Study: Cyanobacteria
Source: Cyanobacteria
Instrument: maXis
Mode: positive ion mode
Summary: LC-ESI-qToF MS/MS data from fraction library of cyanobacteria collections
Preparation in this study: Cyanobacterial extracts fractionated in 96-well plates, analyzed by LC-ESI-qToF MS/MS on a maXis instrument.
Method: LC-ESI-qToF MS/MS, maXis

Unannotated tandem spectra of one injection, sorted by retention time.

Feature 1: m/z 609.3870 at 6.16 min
165.0464 (5)
173.0879 (5)
206.1279 (10)
230.1059 (5)
247.1348 (10)
248.1348 (7)
286.1527 (6)
287.1617 (62)
288.1642 (13)
301.1390 (60)
302.1447 (9)
315.1937 (11)
316.1997 (10)
331.1890 (5)
333.2051 (100)
334.2054 (9)
335.2143 (6)
397.2369 (6)

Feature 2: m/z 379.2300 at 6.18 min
161.0636 (16)
179.1109 (25)
191.1046 (91)
192.1107 (27)
194.1224 (19)
233.1543 (18)
234.1619 (24)
235.1295 (22)
249.1461 (44)
263.1617 (21)
275.2032 (19)
291.1568 (100)
293.1590 (18)
301.1397 (79)
302.1494 (23)
361.2351 (62)
362.2398 (22)
377.2323 (50)

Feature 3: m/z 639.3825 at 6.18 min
109.1015 (5)
195.0960 (4)
206.1294 (16)
207.0964 (8)
247.1293 (22)
259.1760 (4)
261.1436 (6)
263.1259 (8)
264.1289 (6)
276.1374 (4)
287.1608 (35)
315.1959 (11)
316.1992 (12)
331.1848 (10)
332.1932 (8)
333.2046 (100)
334.2076 (9)
363.2471 (5)

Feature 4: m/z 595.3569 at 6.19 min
167.1078 (11)
245.1270 (13)
259.1151 (12)
259.1376 (12)
273.1690 (12)
277.1072 (13)
285.1859 (13)
286.3162 (11)
287.1216 (12)
287.1554 (12)
315.1918 (100)
316.1934 (22)
317.2122 (35)
349.1761 (18)
459.2657 (12)
481.1918 (13)
501.2961 (12)
520.0629 (11)

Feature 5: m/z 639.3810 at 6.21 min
131.0912 (4)
149.0620 (4)
206.1265 (30)
207.0981 (14)
220.0591 (5)
235.1268 (7)
238.1169 (5)
247.1309 (29)
263.1238 (12)
272.1571 (5)
287.1605 (11)
315.1884 (18)
316.1924 (8)
331.1864 (9)
332.1925 (15)
333.2042 (100)
334.2073 (19)
379.2463 (5)

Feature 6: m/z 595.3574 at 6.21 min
169.0479 (40)
171.0592 (34)
217.0287 (50)
221.1202 (38)
229.1617 (41)
245.0987 (33)
248.1397 (47)
249.0528 (36)
296.1548 (36)
303.1932 (36)
315.1947 (100)
316.1940 (61)
317.2100 (36)
339.2986 (32)
425.1385 (37)
509.2669 (49)
550.3080 (36)
593.3411 (33)

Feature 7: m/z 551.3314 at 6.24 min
123.0340 (87)
194.9402 (77)
199.0912 (81)
203.1044 (100)
237.1598 (83)
240.1574 (75)
258.1580 (74)
287.1450 (74)
293.2065 (81)
300.2031 (77)
329.0685 (79)
331.1839 (83)
351.1720 (83)
372.2024 (89)
444.3207 (79)
459.1544 (98)
466.2522 (74)
493.2762 (87)

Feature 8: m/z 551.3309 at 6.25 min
132.0869 (43)
150.1276 (50)
170.0875 (42)
171.1169 (46)
173.0881 (43)
213.1618 (38)
243.9509 (56)
247.1318 (50)
272.0916 (52)
292.0463 (88)
315.1938 (100)
333.2020 (41)
381.1837 (38)
385.1221 (45)
466.2532 (47)
497.2324 (48)
531.3940 (40)
549.2594 (38)

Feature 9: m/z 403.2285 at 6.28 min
143.0880 (17)
149.1125 (16)
165.0870 (27)
168.1439 (16)
171.0779 (16)
219.1366 (19)
249.1478 (16)
277.2191 (27)
293.2129 (19)
321.2463 (16)
323.1575 (17)
324.2567 (25)
333.2056 (22)
336.1470 (21)
345.1387 (17)
355.1862 (20)
387.2538 (17)
401.2321 (100)

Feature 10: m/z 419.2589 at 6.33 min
111.0454 (40)
167.0682 (47)
193.0847 (87)
205.0794 (39)
209.1205 (48)
251.1630 (79)
261.1824 (40)
263.1222 (41)
282.1156 (38)
287.1570 (38)
300.1577 (48)
313.1733 (52)
314.1759 (43)
334.1789 (40)
385.2466 (45)
389.8461 (38)
417.2226 (100)
417.2660 (43)

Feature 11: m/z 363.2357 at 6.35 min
113.0552 (11)
135.1186 (12)
160.1279 (14)
183.1173 (13)
187.1152 (12)
221.1225 (12)
223.1334 (12)
232.1452 (13)
253.0484 (11)
273.1461 (11)
297.1880 (14)
301.2423 (11)
307.9038 (14)
317.2123 (18)
360.2243 (23)
360.3615 (11)
361.1223 (19)
361.2346 (100)

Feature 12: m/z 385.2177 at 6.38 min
109.1015 (14)
115.0788 (13)
124.1183 (14)
125.0935 (24)
151.1142 (13)
169.1051 (15)
178.1251 (13)
179.1066 (13)
180.1094 (15)
197.1335 (14)
223.1278 (14)
237.9331 (14)
275.1812 (14)
303.2422 (13)
315.1931 (32)
327.2412 (14)
383.1754 (16)
383.2195 (100)

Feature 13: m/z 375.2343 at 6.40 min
110.0433 (45)
127.0377 (50)
166.1293 (47)
176.0858 (48)
194.1273 (51)
223.1316 (49)
236.1378 (49)
249.1162 (46)
251.1275 (48)
283.2972 (49)
287.1604 (91)
291.1483 (73)
354.1252 (50)
355.1484 (45)
359.2201 (47)
360.2263 (69)
372.2229 (48)
373.2273 (100)

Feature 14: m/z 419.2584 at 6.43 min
123.0409 (10)
171.0701 (10)
207.0986 (11)
226.9532 (12)
235.1332 (10)
272.1573 (10)
275.1250 (100)
276.1319 (13)
277.1749 (18)
319.1884 (34)
320.1913 (12)
345.2051 (12)
346.1671 (11)
377.3274 (10)
399.7084 (10)
416.3060 (15)
417.1348 (11)
417.2278 (15)

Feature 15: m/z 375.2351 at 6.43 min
118.0764 (72)
119.9980 (55)
159.1137 (62)
233.1229 (71)
233.1455 (61)
234.1206 (59)
275.1564 (54)
277.2137 (62)
279.1622 (71)
288.9189 (54)
291.1593 (62)
293.7322 (57)
307.1434 (63)
333.0634 (54)
333.2123 (100)
348.2327 (67)
361.2011 (57)
373.2343 (64)

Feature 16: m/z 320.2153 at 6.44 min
105.0693 (54)
143.0821 (52)
171.1117 (60)
197.0861 (73)
237.1328 (52)
237.1665 (53)
239.1413 (62)
240.0285 (52)
271.1371 (63)
273.1891 (100)
274.1571 (53)
275.1664 (54)
275.1961 (49)
277.2209 (59)
277.8536 (51)
301.2107 (58)
318.1538 (67)
318.3207 (49)

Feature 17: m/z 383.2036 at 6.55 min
119.0903 (31)
124.1139 (27)
135.1210 (28)
153.0918 (26)
225.1475 (26)
241.0995 (28)
283.2000 (35)
301.2028 (29)
313.1928 (48)
314.2221 (28)
317.2050 (39)
319.2236 (47)
338.7424 (32)
347.2569 (100)
348.2620 (76)
360.1389 (28)
362.1850 (27)
363.1868 (40)

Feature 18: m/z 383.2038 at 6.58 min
107.0840 (35)
123.0804 (47)
177.1275 (48)
180.1198 (33)
191.1382 (33)
197.1108 (33)
202.9881 (32)
213.1991 (32)
250.1482 (37)
257.1995 (38)
261.1853 (48)
299.1764 (38)
305.2039 (32)
330.2465 (33)
347.2581 (36)
348.2632 (57)
363.1833 (100)
365.2057 (36)

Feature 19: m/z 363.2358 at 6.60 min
361.2357 (100)

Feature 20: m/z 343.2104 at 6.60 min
135.1185 (12)
149.1351 (11)
150.1346 (11)
155.1041 (10)
165.0533 (16)
178.1302 (13)
195.1404 (16)
201.1512 (11)
213.1469 (12)
270.9171 (10)
276.9415 (10)
281.2077 (12)
281.9517 (10)
282.2826 (12)
301.2178 (11)
304.2581 (11)
341.2101 (100)
341.2616 (17)

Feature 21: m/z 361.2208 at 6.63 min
149.0571 (5)
158.9640 (7)
231.1352 (7)
272.1747 (15)
273.1836 (6)
289.2332 (4)
295.1910 (7)
297.1859 (5)
343.2267 (6)
359.2210 (100)

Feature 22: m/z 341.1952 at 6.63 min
101.0088 (20)
123.0408 (19)
131.0822 (35)
135.0792 (29)
167.1232 (21)
177.1462 (19)
191.1458 (34)
195.1351 (26)
215.1829 (20)
223.1320 (66)
224.1388 (20)
275.2017 (35)
276.2044 (38)
280.8302 (20)
293.2112 (69)
294.2245 (31)
321.2431 (100)
322.2427 (36)

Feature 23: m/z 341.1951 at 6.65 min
149.1313 (45)
155.1077 (57)
159.1173 (44)
175.1100 (41)
179.1466 (52)
191.1442 (45)
195.1380 (35)
211.1298 (46)
223.1311 (41)
223.1691 (42)
257.1927 (51)
275.2011 (100)
276.2016 (38)
277.2103 (55)
293.2119 (88)
321.2440 (62)
322.2506 (44)
339.2541 (46)

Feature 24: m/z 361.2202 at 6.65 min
137.0526 (10)
149.1051 (8)
157.0804 (9)
195.1112 (9)
213.9878 (8)
222.7840 (9)
223.1317 (10)
231.1320 (12)
264.1760 (9)
272.1748 (13)
273.1877 (10)
286.3065 (8)
291.1584 (8)
311.2411 (9)
313.1757 (26)
314.1735 (9)
343.2177 (18)
359.2180 (100)

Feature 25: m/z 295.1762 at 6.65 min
107.0801 (26)
133.1021 (43)
149.0227 (32)
160.1302 (51)
163.1415 (25)
175.1495 (24)
191.1443 (28)
201.1666 (56)
207.1735 (49)
219.0304 (28)
227.0731 (28)
232.1757 (26)
249.1539 (26)
249.1916 (49)
257.2458 (35)
269.1091 (25)
277.2126 (41)
293.2439 (100)

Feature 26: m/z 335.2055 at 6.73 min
110.0304 (7)
135.0751 (7)
147.1162 (7)
206.1276 (100)
207.1298 (16)
219.1371 (7)
223.1302 (14)
234.1604 (17)
235.1294 (32)
247.1301 (56)
248.1321 (14)
275.1628 (34)
276.1657 (8)
277.2172 (8)
317.2056 (12)
318.2165 (12)
333.1774 (6)
333.2000 (14)

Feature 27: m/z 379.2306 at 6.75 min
121.1009 (14)
191.1010 (24)
194.1257 (23)
209.1140 (34)
213.0251 (14)
220.1405 (23)
249.1449 (87)
250.1458 (18)
261.0924 (15)
273.1416 (19)
285.2095 (16)
291.1559 (100)
292.1590 (21)
336.2507 (30)
345.2436 (14)
361.2361 (34)
362.2445 (21)
363.2373 (23)

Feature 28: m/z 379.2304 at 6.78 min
110.0334 (20)
137.0573 (12)
191.1046 (42)
194.1310 (16)
208.1414 (12)
209.1145 (20)
223.1302 (17)
249.1453 (100)
250.1467 (18)
267.1528 (11)
273.0575 (11)
275.1985 (12)
291.1589 (86)
292.1582 (27)
336.2537 (24)
361.2383 (30)
362.2409 (15)
377.2395 (15)

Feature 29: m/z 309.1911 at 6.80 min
91.0538 (41)
106.9481 (54)
111.0391 (42)
119.0861 (42)
121.1035 (52)
123.1143 (76)
149.0223 (49)
162.1362 (61)
221.1546 (92)
229.1889 (53)
237.0986 (45)
237.1783 (44)
244.1619 (55)
261.1469 (48)
261.1847 (100)
277.2430 (73)
289.2026 (87)
307.1916 (55)

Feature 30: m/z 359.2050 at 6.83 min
175.1098 (9)
177.0879 (7)
181.0826 (16)
192.1120 (27)
193.0846 (28)
207.0987 (8)
213.1247 (8)
214.1249 (9)
221.1140 (12)
232.1377 (14)
233.1156 (100)
234.1249 (15)
262.1526 (9)
273.1475 (80)
274.1493 (14)
318.2457 (8)
341.2076 (17)
357.2052 (28)

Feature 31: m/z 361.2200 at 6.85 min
115.0433 (17)
117.0725 (14)
133.0629 (15)
137.0758 (15)
142.0767 (16)
145.0670 (26)
161.1343 (15)
192.1098 (19)
193.0838 (61)
220.1066 (14)
233.1117 (85)
234.1218 (19)
273.1457 (45)
289.1663 (17)
299.2007 (31)
314.8571 (15)
317.2111 (15)
359.2170 (100)

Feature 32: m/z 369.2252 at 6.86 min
93.0704 (77)
105.0672 (73)
107.0470 (71)
121.0291 (73)
167.0512 (68)
191.1027 (100)
195.1127 (73)
197.1166 (63)
201.0479 (69)
233.0284 (90)
260.1029 (74)
265.9416 (68)
271.1139 (69)
295.1935 (68)
303.2325 (65)
309.2463 (85)
321.2350 (65)
324.3279 (68)

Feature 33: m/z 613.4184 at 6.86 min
123.0408 (8)
127.0443 (5)
146.1092 (6)
181.0802 (4)
190.9431 (6)
199.0016 (5)
203.1309 (5)
227.2019 (4)
243.1245 (5)
267.0462 (4)
317.2090 (100)
318.2133 (25)
329.1808 (4)
335.2159 (5)
386.0596 (5)
502.7588 (4)
609.3932 (7)
610.3972 (7)

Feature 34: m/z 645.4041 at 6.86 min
179.0985 (6)
191.1172 (7)
195.1001 (14)
207.1004 (13)
208.1061 (8)
263.1223 (13)
267.1763 (7)
277.2001 (6)
317.2112 (36)
318.2114 (19)
319.2193 (10)
333.1948 (10)
334.2133 (9)
335.2197 (100)
336.2235 (22)
377.2342 (7)
427.8476 (6)
441.9499 (7)

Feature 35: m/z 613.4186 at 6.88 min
155.0637 (6)
163.1489 (6)
210.1013 (5)
238.0772 (7)
247.1408 (8)
261.1437 (7)
301.1454 (5)
305.1406 (6)
317.2081 (100)
318.2114 (17)
319.2134 (9)
355.1966 (6)
365.2703 (6)
375.8669 (8)
394.2397 (6)
551.2145 (5)
578.3465 (6)
611.2613 (5)

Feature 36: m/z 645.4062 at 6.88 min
109.0994 (12)
166.0956 (12)
180.7883 (7)
195.0978 (20)
207.0990 (26)
208.1038 (11)
263.1237 (21)
264.1281 (9)
317.2077 (42)
318.2147 (9)
330.1976 (10)
333.2051 (12)
334.2050 (15)
335.2191 (100)
336.2188 (21)
349.1721 (9)
477.3184 (9)
643.3998 (8)

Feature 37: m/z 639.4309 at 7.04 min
317.2083 (100)
318.2106 (21)
345.2372 (23)
346.2488 (4)

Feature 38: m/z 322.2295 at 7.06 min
94.0713 (78)
133.0995 (81)
147.1139 (63)
149.1340 (65)
153.0923 (74)
178.1671 (65)
185.1329 (65)
213.1788 (66)
219.1743 (88)
225.2111 (65)
239.1346 (74)
240.0803 (86)
253.1494 (71)
257.1976 (76)
267.1760 (73)
277.2113 (100)
299.1626 (69)
302.2410 (68)

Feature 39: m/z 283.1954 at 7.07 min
105.0691 (45)
115.0829 (61)
151.1140 (46)
167.1411 (50)
173.0641 (46)
181.0746 (44)
198.9452 (50)
213.1294 (56)
223.1471 (45)
235.1718 (49)
235.2146 (44)
239.0591 (49)
252.1435 (54)
258.0813 (46)
265.1914 (100)
265.2505 (43)
274.1565 (51)
275.1030 (43)

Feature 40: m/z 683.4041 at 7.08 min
133.0811 (11)
172.1203 (11)
261.1436 (11)
300.2032 (11)
341.2123 (15)
343.2204 (27)
345.2401 (100)
346.2434 (22)
357.2059 (13)
359.2135 (16)
361.1511 (12)
361.2319 (62)
362.2430 (41)
363.2527 (13)
365.0952 (12)
369.2363 (54)
483.7619 (13)
538.3013 (11)

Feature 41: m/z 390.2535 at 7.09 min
56.9335 (64)
126.8513 (75)
183.1103 (71)
233.1527 (72)
237.2211 (61)
273.1458 (61)
277.2164 (80)
279.1516 (67)
346.2515 (63)
370.1741 (71)
370.3426 (67)
371.2585 (65)
373.2188 (99)
379.2736 (71)
387.2498 (100)
387.7532 (67)
388.2540 (93)
388.2835 (77)

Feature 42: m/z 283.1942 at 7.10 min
103.0776 (59)
128.9515 (58)
139.1059 (64)
145.1007 (99)
146.1334 (75)
151.1461 (73)
168.0638 (62)
169.0948 (58)
186.1366 (68)
196.1205 (63)
219.2278 (65)
223.1109 (59)
240.1487 (63)
247.2382 (62)
249.1570 (73)
265.1959 (80)
281.1007 (100)
281.1341 (72)

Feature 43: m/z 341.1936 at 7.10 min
95.0877 (6)
103.0412 (6)
105.0679 (10)
107.0930 (7)
119.0863 (6)
121.0993 (9)
131.0854 (9)
140.0864 (6)
199.1310 (9)
213.1792 (6)
233.1547 (8)
259.2050 (15)
276.9022 (7)
293.2118 (100)
294.2135 (25)
305.2448 (14)
306.2493 (14)
321.2411 (8)

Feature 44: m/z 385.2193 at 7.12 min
167.0668 (7)
177.0896 (14)
178.0996 (14)
181.0857 (9)
217.1259 (7)
218.1258 (10)
244.1456 (12)
257.1514 (43)
297.1849 (7)
298.1910 (100)
299.1934 (19)
315.1941 (17)
316.1961 (7)
317.2079 (8)
339.2073 (9)
367.2295 (9)
368.2149 (10)
383.2180 (13)

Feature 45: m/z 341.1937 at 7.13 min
105.0695 (6)
121.0752 (7)
126.1062 (9)
135.1218 (6)
153.1246 (6)
163.1212 (8)
199.1315 (14)
245.1896 (6)
257.1921 (8)
265.2158 (6)
275.1960 (9)
275.2175 (8)
293.2112 (100)
294.2188 (21)
300.6763 (6)
305.2531 (11)
306.2498 (7)
321.2406 (14)

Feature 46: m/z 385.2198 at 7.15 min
177.0889 (10)
178.0970 (12)
181.0834 (10)
217.1205 (11)
218.1285 (8)
244.1411 (5)
257.1510 (93)
258.1544 (16)
297.1778 (7)
298.1916 (100)
299.1949 (21)
315.1945 (20)
317.1985 (5)
339.1933 (46)
340.1953 (16)
367.2257 (14)
368.2292 (9)
383.2174 (20)

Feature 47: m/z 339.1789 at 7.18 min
105.0672 (8)
145.1078 (8)
153.0928 (8)
188.1075 (7)
192.1000 (8)
193.1192 (8)
247.2079 (11)
249.1445 (19)
250.1462 (12)
275.2026 (16)
292.2638 (7)
293.2110 (100)
294.2122 (26)
299.1184 (8)
305.2448 (12)
314.1796 (9)
321.2441 (11)
337.2364 (15)

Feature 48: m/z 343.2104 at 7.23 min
93.0742 (43)
117.0678 (54)
119.0849 (100)
121.0642 (63)
131.0846 (63)
141.0712 (68)
159.1172 (61)
185.1337 (55)
203.1428 (60)
225.1284 (50)
270.1613 (50)
275.1579 (61)
281.1900 (76)
299.2005 (48)
320.7168 (48)
332.7328 (44)
341.2052 (48)
341.2353 (46)

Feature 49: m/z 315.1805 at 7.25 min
107.0822 (96)
143.0488 (75)
143.9548 (85)
167.0669 (94)
201.0341 (100)
219.1690 (98)
235.1328 (75)
243.2118 (74)
251.1970 (92)
267.2060 (75)
269.1125 (89)
270.2761 (92)
273.1202 (79)
273.1893 (83)
302.7022 (83)
313.1730 (75)
313.2209 (81)
313.2761 (85)

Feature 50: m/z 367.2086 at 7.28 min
119.0867 (71)
131.0917 (68)
143.0847 (73)
188.0752 (71)
260.2031 (69)
265.1153 (69)
272.2036 (84)
279.1293 (100)
279.1892 (97)
280.1577 (73)
321.1967 (87)
322.2711 (69)
340.2156 (69)
340.2428 (96)
344.7103 (77)
347.2550 (80)
365.1637 (80)
365.2711 (73)

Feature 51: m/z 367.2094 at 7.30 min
95.0857 (65)
111.0791 (65)
121.1015 (75)
136.0433 (77)
141.0728 (72)
178.0906 (70)
185.1197 (70)
205.0522 (72)
217.1582 (90)
228.1420 (68)
259.8175 (79)
275.2057 (100)
278.9193 (69)
287.1219 (68)
292.1754 (73)
301.2193 (70)
309.1345 (70)
347.2512 (83)

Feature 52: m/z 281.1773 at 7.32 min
95.0862 (28)
109.1021 (37)
111.0830 (25)
121.1034 (24)
137.1331 (40)
139.1173 (26)
149.0195 (40)
151.1441 (32)
157.1049 (27)
167.1410 (25)
171.1164 (24)
175.1465 (36)
189.1635 (35)
197.1526 (35)
217.1944 (95)
235.2048 (100)
236.2089 (37)
279.1507 (32)

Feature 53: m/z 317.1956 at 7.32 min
107.0860 (30)
111.0851 (31)
121.1012 (33)
127.1114 (30)
130.0473 (38)
149.1315 (33)
151.1139 (36)
155.1016 (33)
168.0737 (35)
201.1463 (36)
229.1586 (30)
251.2088 (32)
272.2845 (30)
275.2038 (32)
300.1892 (43)
315.1074 (39)
315.1902 (100)
315.2228 (77)

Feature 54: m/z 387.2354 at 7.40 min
167.0650 (17)
218.1255 (15)
219.0991 (46)
220.1043 (22)
243.1749 (15)
253.1539 (33)
259.1306 (20)
261.1523 (15)
287.1619 (100)
288.1649 (36)
289.1694 (16)
309.2168 (50)
310.2280 (17)
327.2319 (47)
367.2236 (15)
369.2410 (49)
370.2420 (14)
385.2354 (60)

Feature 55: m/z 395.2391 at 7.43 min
107.0491 (41)
142.9320 (41)
143.9927 (38)
155.0019 (37)
159.1171 (41)
168.0740 (44)
201.0450 (38)
222.9736 (44)
237.1049 (37)
247.1409 (41)
253.1687 (40)
254.2115 (37)
275.1561 (42)
301.6776 (73)
346.2111 (42)
379.2286 (60)
393.2079 (100)
393.2477 (66)

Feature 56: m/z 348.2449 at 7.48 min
95.0896 (73)
115.0318 (79)
121.0664 (78)
123.1159 (78)
144.0501 (75)
155.0936 (100)
173.0932 (75)
180.9598 (78)
219.1334 (84)
219.1746 (70)
245.1552 (70)
255.0659 (84)
285.1794 (76)
303.2299 (86)
305.2417 (79)
323.1212 (84)
345.2381 (71)
346.2621 (81)

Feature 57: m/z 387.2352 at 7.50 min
121.1014 (15)
150.1006 (14)
161.0915 (13)
167.0679 (16)
179.0679 (34)
191.1073 (15)
232.1432 (34)
243.1709 (21)
244.1745 (17)
301.1780 (15)
309.2181 (36)
311.2317 (13)
327.2287 (100)
328.2357 (34)
369.2421 (23)
370.2417 (15)
385.2337 (39)
385.2895 (16)

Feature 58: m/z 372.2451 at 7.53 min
147.1214 (81)
160.0978 (94)
162.9687 (80)
170.1030 (98)
175.0811 (89)
203.0367 (85)
219.1777 (85)
225.2563 (91)
288.9154 (87)
300.1520 (67)
304.9742 (98)
310.9498 (74)
313.2668 (74)
357.2028 (100)
370.2304 (63)
370.6613 (72)

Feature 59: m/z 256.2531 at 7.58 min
88.0745 (71)
117.0708 (64)
121.1004 (64)
135.0818 (93)
144.0503 (100)
149.1004 (68)
157.1004 (88)
165.9037 (78)
195.9089 (66)
219.0954 (61)
223.1676 (63)
224.1289 (91)
225.1341 (75)
237.1452 (80)
238.2498 (61)
239.1784 (75)
240.2692 (73)
254.1454 (86)

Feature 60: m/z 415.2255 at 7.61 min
93.0666 (6)
105.0713 (4)
123.1159 (5)
144.0931 (5)
149.0978 (4)
201.1355 (6)
204.1027 (4)
227.1510 (4)
243.2116 (4)
289.0338 (5)
347.2552 (100)
348.2581 (20)
348.3141 (4)
355.3432 (4)
357.2365 (4)
366.2096 (4)
372.3336 (4)
413.2611 (9)
